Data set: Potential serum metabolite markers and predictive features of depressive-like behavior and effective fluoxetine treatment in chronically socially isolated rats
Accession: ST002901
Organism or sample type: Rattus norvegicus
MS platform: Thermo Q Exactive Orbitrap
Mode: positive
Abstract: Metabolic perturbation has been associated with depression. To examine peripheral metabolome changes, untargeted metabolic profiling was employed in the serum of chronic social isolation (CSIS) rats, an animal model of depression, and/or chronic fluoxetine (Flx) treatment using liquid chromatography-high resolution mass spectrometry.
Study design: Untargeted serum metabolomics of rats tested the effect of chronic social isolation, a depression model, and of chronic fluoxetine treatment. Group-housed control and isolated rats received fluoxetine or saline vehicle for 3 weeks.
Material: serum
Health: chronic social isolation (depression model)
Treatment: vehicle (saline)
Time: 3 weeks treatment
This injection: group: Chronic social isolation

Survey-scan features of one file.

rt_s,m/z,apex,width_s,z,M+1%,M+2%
246,239.0894,7.0e5,10,-,-,-
246,60.0230,6.9e5,13,-,-,-
246,141.0099,6.7e5,13,-,-,-
246,129.0696,6.4e5,13,-,-,-
246,237.1052,6.1e5,20,-,-,-
246,140.0259,5.9e5,13,-,-,-
246,115.0540,5.7e5,13,-,-,-
246,154.0228,5.6e5,13,-,-,-
246,240.0794,5.5e5,10,-,-,-
246,153.0695,4.5e5,13,-,-,-
246,116.0611,4.5e5,13,-,-,-
246,168.0805,4.1e5,13,-,-,-
246,154.0774,3.9e5,13,-,-,-
246,143.0852,3.2e5,13,-,-,-
246,138.9944,3.0e5,10,-,-,-
246,130.0775,2.6e5,13,-,-,-
246,181.0526,2.2e5,20,-,-,-
246,137.0140,2.2e5,13,-,-,-
246,142.0230,2.1e5,10,-,-,-
246,248.0831,2.0e5,10,-,-,-
246,144.0929,2.0e5,10,-,-,-
246,143.0070,2.0e5,13,-,-,-
246,177.0462,1.8e5,13,-,-,-
246,114.0103,1.8e5,10,-,-,-
246,172.0878,1.6e5,13,-,-,-
246,101.0374,1.5e5,10,-,-,-
246,142.0775,1.2e5,16,-,-,-
246,182.0365,1.1e5,10,-,-,-
246,495.6525,1.0e5,13,-,-,-
246,60.2738,9.6e4,13,-,-,-
246,67.0535,9.2e4,13,-,-,-
249,84.0572,6.8e5,88,-,-,-
249,240.1132,4.2e5,13,-,-,-
249,737.3946,3.0e5,13,-,-,-
249,149.0143,1.7e5,13,-,-,-
249,83.0401,9.9e4,16,-,-,-
253,517.3294,1.7e6,20,1,29,2
253,449.2457,2.6e5,16,-,-,-
253,402.3564,2.3e5,13,-,-,-
253,242.1115,1.2e5,17,-,-,-
256,83.0578,4.9e5,53,-,-,-
256,267.1154,4.5e5,20,-,-,-
256,402.1305,3.4e5,17,1,20,40
256,236.1279,6.0e4,13,-,-,-
256,374.1909,3.6e4,23,-,-,-
259,500.3028,1.3e6,23,1,28,5
259,205.1332,1.1e6,16,1,11,-
259,464.2817,8.9e5,23,1,27,-
259,482.2922,3.9e5,26,1,36,-
259,230.1747,2.9e5,16,1,12,-
259,382.1672,2.7e5,13,-,-,-
259,522.2849,2.3e5,16,1,37,-
259,531.3087,1.9e5,16,1,32,-
259,647.3376,1.5e5,16,1,41,-
259,174.0759,1.1e5,16,-,-,-
259,400.2474,8.2e4,13,-,-,-
259,490.1912,6.2e4,13,-,-,-
259,184.1693,5.1e4,16,-,-,-
259,262.1468,4.5e4,13,-,-,-
259,227.1021,4.5e4,20,-,-,-
259,257.1122,3.8e4,20,-,-,-
259,141.1019,3.2e4,33,-,-,-
259,131.0895,3.0e4,93,-,-,-
262,83.0576,5.3e5,20,-,-,-
262,232.1539,2.1e5,13,-,-,-
262,219.1737,1.3e5,16,-,-,-
262,132.0805,1.2e5,23,-,-,-
262,63.2740,1.2e5,17,-,-,-
262,197.0738,9.8e4,13,-,-,-
262,180.0473,9.6e4,17,-,-,-
262,146.0598,8.8e4,23,-,-,-
262,83.0553,7.5e4,20,-,-,-
262,84.0661,7.1e4,49,-,-,-
262,305.0860,4.8e4,23,-,-,-
262,272.2578,4.4e4,13,-,-,-
262,131.0727,4.2e4,17,-,-,-
262,164.1431,3.9e4,13,-,-,-
266,400.1147,1.7e6,20,1,19,29
266,104.1068,1.2e6,36,-,-,-
266,132.1017,5.0e5,17,-,-,-
266,150.0547,3.6e5,30,1,10,-
266,168.0652,3.6e5,30,1,8,-
266,253.1138,2.4e5,17,-,-,-
266,191.0633,2.1e5,17,-,-,-
266,235.0893,2.0e5,20,-,-,-
266,137.0456,1.8e5,13,-,-,-
266,505.1924,1.8e5,13,-,-,-
266,217.0562,1.2e5,13,-,-,-
266,251.0767,1.2e5,13,-,-,-
266,120.0806,1.1e5,17,-,-,-
266,253.1178,1.1e5,10,-,-,-
266,526.2637,1.0e5,17,1,34,-
266,274.2732,1.0e5,13,-,-,-
266,174.0506,9.9e4,13,-,-,-
266,187.1225,7.5e4,13,-,-,-
266,293.1310,7.1e4,20,-,-,-
266,233.1124,6.7e4,13,-,-,-
266,220.0812,5.6e4,13,-,-,-
266,236.0215,5.5e4,13,-,-,-
266,219.1122,5.1e4,13,-,-,-
266,211.1074,4.4e4,23,-,-,-
266,162.0547,3.5e4,17,-,-,-
266,200.0915,2.9e4,27,-,-,-
266,256.0912,2.7e4,13,-,-,-
266,199.1800,2.5e4,96,-,-,-
266,83.0476,2.4e4,56,-,-,-
266,326.3770,2.2e4,46,-,-,-
269,423.2299,2.9e5,17,-,-,-
269,132.0442,2.2e5,27,-,-,-
269,265.1286,1.7e5,20,-,-,-
269,304.1283,1.4e5,17,-,-,-
269,178.1335,1.2e5,10,-,-,-
269,194.1537,1.1e5,13,-,-,-
269,247.0380,6.6e4,13,-,-,-
269,449.2095,5.6e4,13,-,-,-
269,409.1774,4.9e4,20,-,-,-
269,202.1431,3.0e4,20,-,-,-
269,382.1037,2.9e4,33,-,-,-
269,227.1384,2.8e4,56,-,-,-
269,121.0718,2.7e4,59,-,-,-
269,188.0702,2.2e4,40,-,-,-
272,267.1333,7.6e4,33,-,-,-
272,278.2106,3.0e4,46,-,-,-
276,138.1275,6.0e5,10,1,10,-
276,329.1091,3.6e5,23,1,15,11
276,449.2456,3.0e5,17,-,-,-
276,423.1938,1.8e5,27,-,-,-
276,196.1692,1.3e5,17,-,-,-
276,279.1154,1.0e5,17,-,-,-
276,285.1435,7.6e4,20,-,-,-
276,378.0775,3.7e4,26,-,-,-
276,440.3723,3.6e4,20,-,-,-
276,862.6206,3.6e4,20,-,-,-
276,244.2266,2.5e4,20,-,-,-
276,134.0695,2.4e4,23,-,-,-
276,178.1222,2.2e4,50,-,-,-
279,175.0863,8.9e5,20,1,12,-
279,248.0692,7.1e5,23,1,7,4
279,708.1402,4.9e5,20,1,31,18
279,312.1293,3.1e5,17,1,12,-
279,239.1204,2.0e5,17,-,-,-
279,180.0876,1.5e5,20,-,-,-
279,461.0782,1.4e5,20,1,25,-
279,480.2766,9.5e4,33,1,34,-
279,462.2660,9.2e4,33,1,38,-
279,317.1851,7.2e4,40,-,-,-
279,268.1033,5.7e4,13,-,-,-
279,221.1279,5.1e4,33,-,-,-
279,116.0492,3.4e4,17,-,-,-
279,265.0964,2.7e4,17,-,-,-
279,134.0505,2.6e4,17,-,-,-
282,144.9819,1.1e6,79,-,-,-
282,151.0863,6.5e5,23,1,10,-
282,342.3357,3.8e5,26,1,25,-
282,478.1049,3.8e5,20,1,20,9
282,118.0649,3.7e5,23,1,7,-
282,151.1226,2.7e5,16,-,-,-
282,231.0429,2.4e5,23,1,12,-
282,106.0649,2.3e5,23,1,8,-
282,366.3355,2.2e5,16,1,28,-
282,498.2873,2.1e5,30,-,-,-
282,370.3669,1.8e5,26,-,-,-
282,390.3353,1.3e5,16,1,27,-
282,368.3513,9.7e4,16,-,-,-
282,135.0569,8.2e4,23,-,-,-
282,133.0520,7.6e4,23,-,-,-
282,157.0758,7.6e4,23,-,-,-
282,249.1011,7.3e4,17,-,-,-
282,691.1132,6.9e4,17,-,-,-
282,230.2110,6.0e4,20,-,-,-
282,91.0541,5.9e4,30,-,-,-
282,117.0571,4.8e4,33,-,-,-
282,247.0861,4.6e4,17,-,-,-
282,214.0162,4.1e4,33,-,-,-
282,364.0952,3.7e4,17,-,-,-
282,60.0809,3.3e4,96,-,-,-
282,194.0921,3.0e4,23,-,-,-
282,338.2316,2.7e4,13,-,-,-
282,713.0938,2.5e4,20,-,-,-
282,89.0707,2.2e4,69,-,-,-
286,136.0391,1.8e5,20,-,-,-
286,182.1536,1.8e5,17,-,-,-
286,515.3138,1.6e5,33,1,27,-
286,134.0542,1.6e5,23,-,-,-
286,154.0495,1.0e5,23,-,-,-
286,331.2119,9.6e4,20,-,-,-
286,158.1536,8.3e4,17,-,-,-
286,131.0448,6.7e4,13,-,-,-
286,115.1227,5.5e4,13,-,-,-
286,190.1335,4.7e4,20,-,-,-
286,215.9955,3.4e4,13,-,-,-
286,218.1381,2.7e4,16,-,-,-
289,121.0394,6.1e5,10,1,8,-
289,184.0965,2.4e5,20,-,-,-
289,297.1007,1.5e5,20,-,-,-
289,369.0849,6.7e4,13,-,-,-
289,234.0060,6.2e4,20,-,-,-
289,156.0414,4.0e4,36,-,-,-
289,93.0446,3.6e4,43,-,-,-
289,330.1648,3.3e4,17,-,-,-
289,149.1071,2.9e4,29,-,-,-
289,281.0945,2.7e4,23,-,-,-
292,240.1142,1.6e6,16,1,16,32
292,144.0653,3.2e5,86,-,-,-
292,137.0455,2.8e5,13,-,-,-
292,245.0912,1.1e5,33,-,-,-
292,209.0722,1.1e5,20,-,-,-
292,140.0471,1.1e5,16,-,-,-
292,308.1165,8.1e4,20,-,-,-
292,176.1642,5.8e4,16,-,-,-
292,199.1438,5.0e4,20,-,-,-
292,189.0796,3.2e4,30,-,-,-
292,405.1829,3.2e4,23,-,-,-
292,334.0501,3.0e4,16,-,-,-
292,191.0811,2.9e4,13,-,-,-
292,159.1238,2.2e4,53,-,-,-
296,173.1070,5.6e4,20,-,-,-
296,252.1951,4.9e4,20,-,-,-
296,521.0835,3.1e4,10,-,-,-
296,246.2419,2.7e4,13,-,-,-
299,225.1229,5.4e5,20,1,10,-
299,132.1017,5.1e5,33,-,-,-
299,243.1333,1.8e5,20,-,-,-
299,301.1386,1.3e5,23,1,19,-
299,280.1536,6.9e4,16,-,-,-
299,137.0586,5.7e4,13,-,-,-
299,423.2740,5.0e4,26,2,35,-
299,484.1813,3.7e4,13,-,-,-
299,446.2371,3.2e4,23,-,-,-
299,233.0739,3.0e4,13,-,-,-
299,279.0972,2.8e4,16,-,-,-
302,144.1381,1.1e6,16,1,8,-
302,219.1739,8.7e5,16,1,14,-
302,194.0657,5.7e5,16,1,7,-
302,177.0391,5.7e5,16,1,7,-
302,291.0485,1.4e5,20,-,-,-
302,199.0210,1.3e5,16,-,-,-
302,340.2507,1.2e5,16,-,-,-
302,414.1761,1.2e5,23,1,22,-
302,129.0180,1.1e5,23,-,-,-
302,136.1119,7.9e4,16,-,-,-
302,180.1017,7.8e4,26,-,-,-
302,585.2694,7.8e4,16,-,-,-
302,458.2012,7.1e4,20,1,23,-
302,250.0375,5.8e4,20,-,-,-
302,145.1010,5.2e4,13,-,-,-
302,83.0505,5.1e4,56,-,-,-
302,141.0180,4.8e4,20,-,-,-
302,296.0039,4.7e4,13,-,-,-
302,100.0391,4.7e4,122,-,-,-
302,127.1228,4.3e4,16,-,-,-
302,95.0126,4.2e4,20,-,-,-
302,113.0232,3.8e4,16,-,-,-
302,421.0571,3.6e4,16,-,-,-
302,274.0220,3.5e4,16,-,-,-
302,260.1487,3.3e4,36,-,-,-
302,240.1952,3.1e4,26,-,-,-
302,531.3082,2.9e4,13,-,-,-
302,192.0321,2.7e4,66,-,-,-
302,265.1104,2.3e4,23,-,-,-
305,204.1380,8.9e5,16,1,13,-
305,325.0846,2.2e5,20,1,14,-
305,173.0959,2.1e5,16,-,-,-
305,283.1105,1.0e5,16,-,-,-
305,156.1381,9.8e4,16,-,-,-
305,564.0636,5.5e4,16,-,-,-
305,347.0665,5.2e4,16,-,-,-
305,379.2065,3.0e4,20,-,-,-
305,572.3415,2.4e4,23,-,-,-
305,111.0075,2.3e4,16,-,-,-
309,537.1332,1.0e5,13,-,-,-
309,208.0713,4.9e4,26,-,-,-
309,359.2322,4.5e4,13,-,-,-
309,285.2893,4.1e4,13,-,-,-
309,202.1433,4.1e4,33,-,-,-
309,324.0742,3.6e4,23,-,-,-
309,308.1697,3.6e4,30,-,-,-
309,231.0972,3.6e4,16,-,-,-
309,216.1954,2.9e4,13,-,-,-
309,234.0792,2.7e4,36,-,-,-
312,345.2529,1.9e5,13,1,26,-
312,214.1797,1.7e5,16,-,-,-
312,120.0443,1.3e5,17,-,-,-
312,247.0919,1.3e5,17,-,-,-
312,267.0969,1.3e5,17,-,-,-
312,115.0500,5.9e4,17,-,-,-
312,269.0739,5.5e4,17,-,-,-
312,186.1486,4.6e4,17,-,-,-
312,85.0105,2.7e4,66,-,-,-
315,130.0497,1.7e6,20,1,5,-
315,211.0685,1.1e6,20,1,7,-
315,229.1179,8.1e5,20,1,10,-
315,171.0761,4.9e5,20,1,6,-
315,247.1282,4.3e5,23,1,13,-
315,137.1071,3.0e5,20,1,7,-
315,172.0601,2.9e5,20,1,6,-
315,129.0656,1.9e5,23,-,-,-
315,269.1102,1.6e5,20,-,-,-
315,294.1692,1.5e5,23,1,17,-
315,228.1954,1.1e5,53,1,12,-
315,526.2638,8.2e4,26,1,34,-
315,560.4297,8.1e4,23,-,-,-
315,131.0159,8.1e4,56,-,-,-
315,187.1074,7.9e4,20,-,-,-
315,124.0755,6.8e4,50,-,-,-
315,159.0914,6.5e4,30,-,-,-
315,190.1071,6.0e4,13,-,-,-
315,147.0762,5.7e4,17,-,-,-
315,561.4331,5.1e4,17,-,-,-
315,238.1112,4.7e4,36,-,-,-
315,184.0601,4.7e4,86,-,-,-
315,102.0370,4.5e4,53,-,-,-
315,338.3408,4.1e4,66,-,-,-
315,100.0214,3.7e4,46,-,-,-
315,227.0425,3.6e4,17,-,-,-
315,284.1308,3.5e4,13,-,-,-
315,182.0809,3.4e4,33,-,-,-
315,114.1276,3.3e4,23,-,-,-
315,143.0813,3.3e4,33,-,-,-
315,297.1843,3.1e4,26,-,-,-
315,220.0998,3.0e4,26,-,-,-
315,169.0968,2.8e4,27,-,-,-
315,174.0760,2.7e4,43,-,-,-
315,151.0462,2.4e4,43,-,-,-
315,91.0582,2.3e4,69,-,-,-
319,206.0842,4.9e5,36,1,9,5
319,124.1119,4.6e5,20,1,8,-
319,253.1176,3.0e5,23,1,12,-
319,150.0382,1.5e5,53,-,-,-
319,271.1282,1.4e5,23,-,-,-
319,210.0912,1.3e5,33,-,-,-
319,132.0112,5.8e4,33,-,-,-
319,248.2214,5.7e4,13,-,-,-
319,188.1278,3.9e4,27,-,-,-
319,156.0652,3.7e4,17,-,-,-
319,395.1442,3.1e4,27,-,-,-
319,134.0260,3.0e4,46,-,-,-
319,292.1898,2.9e4,13,-,-,-
319,85.0395,2.9e4,53,-,-,-
319,184.1693,2.8e4,13,-,-,-
319,170.0809,2.8e4,26,-,-,-
319,149.0420,2.5e4,53,-,-,-
319,359.1590,2.3e4,17,-,-,-
322,399.1262,1.7e5,20,1,16,-
322,453.2042,3.5e4,13,-,-,-
322,251.1022,2.9e4,13,-,-,-
325,512.4665,4.3e5,17,1,33,-
325,183.0683,4.2e5,17,1,8,-
325,158.1173,2.8e5,17,-,-,-
325,538.4817,1.1e5,13,-,-,-
325,177.0655,2.8e4,69,-,-,-
329,510.4508,2.6e5,13,-,-,-
329,138.0911,1.7e5,33,-,-,-
329,196.1692,1.4e5,17,-,-,-
329,498.4507,9.5e4,10,-,-,-
329,254.1106,8.9e4,23,-,-,-
329,160.1329,7.9e4,13,-,-,-
329,293.1124,7.9e4,17,-,-,-
329,223.1437,5.7e4,27,-,-,-
329,384.3461,4.8e4,86,-,-,-
329,136.0503,4.6e4,17,-,-,-
329,317.9705,4.0e4,13,-,-,-
329,267.1712,3.8e4,63,-,-,-
329,186.0757,3.4e4,30,-,-,-
329,550.3911,3.3e4,17,-,-,-
329,186.1121,3.2e4,30,-,-,-
329,154.0454,3.1e4,53,-,-,-
329,251.1849,3.0e4,43,-,-,-
329,71.0127,3.0e4,132,-,-,-
329,197.0918,2.9e4,27,-,-,-
329,306.0997,2.8e4,23,-,-,-
329,207.1124,2.8e4,23,-,-,-
329,112.0755,2.6e4,76,-,-,-
329,210.1485,2.6e4,20,-,-,-
329,230.1018,2.5e4,17,-,-,-
329,876.5560,2.4e4,36,-,-,-
329,158.1285,2.4e4,23,-,-,-
329,530.2947,2.3e4,27,-,-,-
332,113.0344,1.6e6,13,1,5,-
332,232.1287,1.4e6,17,1,8,-
332,245.0762,9.2e5,13,1,10,-
332,215.1022,5.0e5,17,1,11,-
332,281.1059,4.7e5,17,1,11,-
332,225.0059,4.1e5,20,-,-,-
332,200.1641,3.5e5,36,-,-,-
332,329.1269,3.4e5,20,1,15,-
332,145.0493,3.2e5,20,-,-,-
332,242.0322,3.0e5,20,-,-,-
332,86.0598,2.8e5,277,-,-,-
332,180.0652,2.8e5,13,1,7,-
332,489.1452,2.5e5,13,-,-,-
332,394.1699,2.3e5,13,1,19,-
332,173.0918,2.3e5,13,-,-,-
332,128.0704,1.9e5,20,-,-,-
332,503.1278,1.5e5,13,-,-,-
332,208.0640,1.4e5,23,-,-,-
332,267.0580,1.4e5,17,-,-,-
332,127.0864,1.4e5,20,-,-,-
332,484.4352,1.4e5,13,-,-,-
332,258.2058,7.5e4,17,-,-,-
